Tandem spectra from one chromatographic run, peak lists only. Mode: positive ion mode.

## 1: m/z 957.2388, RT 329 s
**high** 129.101,136.076,197.128,215.137,237.120,243.143,244.162,259.102,330.138,330.173,332.187,401.213,411.196,429.206

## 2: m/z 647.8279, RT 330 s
**high** 110.071,120.080,136.075,248.159,446.259,622.292
**mid** 129.101,147.112,209.102,248.113,266.123,337.197,365.192,436.227

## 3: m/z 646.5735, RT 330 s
**high** 110.071,120.081,136.075,248.159,446.260
**mid** 129.102,147.112,201.086,209.103,266.123,337.197,365.191,493.250,622.292

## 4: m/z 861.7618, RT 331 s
**high** 110.071,120.080,129.103,147.111,181.107,209.102,248.159,266.124,337.196,365.192,436.230,446.259,861.765
**mid** 136.076

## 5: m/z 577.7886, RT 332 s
**high** 120.080,129.100,195.073,201.123,409.205
**mid** 133.087,156.102,159.088,165.102,173.127,199.072,229.120,258.101,262.140

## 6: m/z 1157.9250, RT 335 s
**high** 129.103,212.103,216.097,243.133,260.159,325.184,330.165,347.192,612.335,784.455,855.490
**mid** 396.222,460.274,683.391

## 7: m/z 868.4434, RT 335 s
**high** 129.101,171.148,197.128,201.123,212.100,216.096,242.149,260.157,325.186,330.164
**mid** 199.146,243.132,347.192,612.329

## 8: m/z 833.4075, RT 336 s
**high** 120.080,129.102,136.075,159.091,173.128
**mid** 110.070,129.068,141.066,167.081,183.148,213.085,249.126,349.147,593.308

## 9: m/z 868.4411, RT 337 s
**high** 110.070,120.080,129.102,136.077,155.081,159.089,212.103,216.097,226.112,228.133,242.150,297.195,313.185,330.169

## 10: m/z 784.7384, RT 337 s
**high** 120.078,129.103,136.075,146.116,159.091,212.099,217.152,254.155,283.141
**mid** 115.084,183.110,197.128,228.135,645.647

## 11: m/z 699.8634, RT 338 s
**high** 129.101,136.075,143.117,159.090,226.154,261.090,402.235
**mid** 141.101,171.113,215.136,233.094,265.116,293.111,403.234

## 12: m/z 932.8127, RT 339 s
**high** 129.101,136.074,143.117,159.091,171.113,284.196,402.232
**mid** 141.103,173.129,385.138,403.238,470.272,471.269,906.987

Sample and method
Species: Homo sapiens
Instrument: maXis
Method: aqueous extract, maXis
Material: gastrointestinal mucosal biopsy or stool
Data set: Human dataset
Tags: Human, Gastrointestinal tract
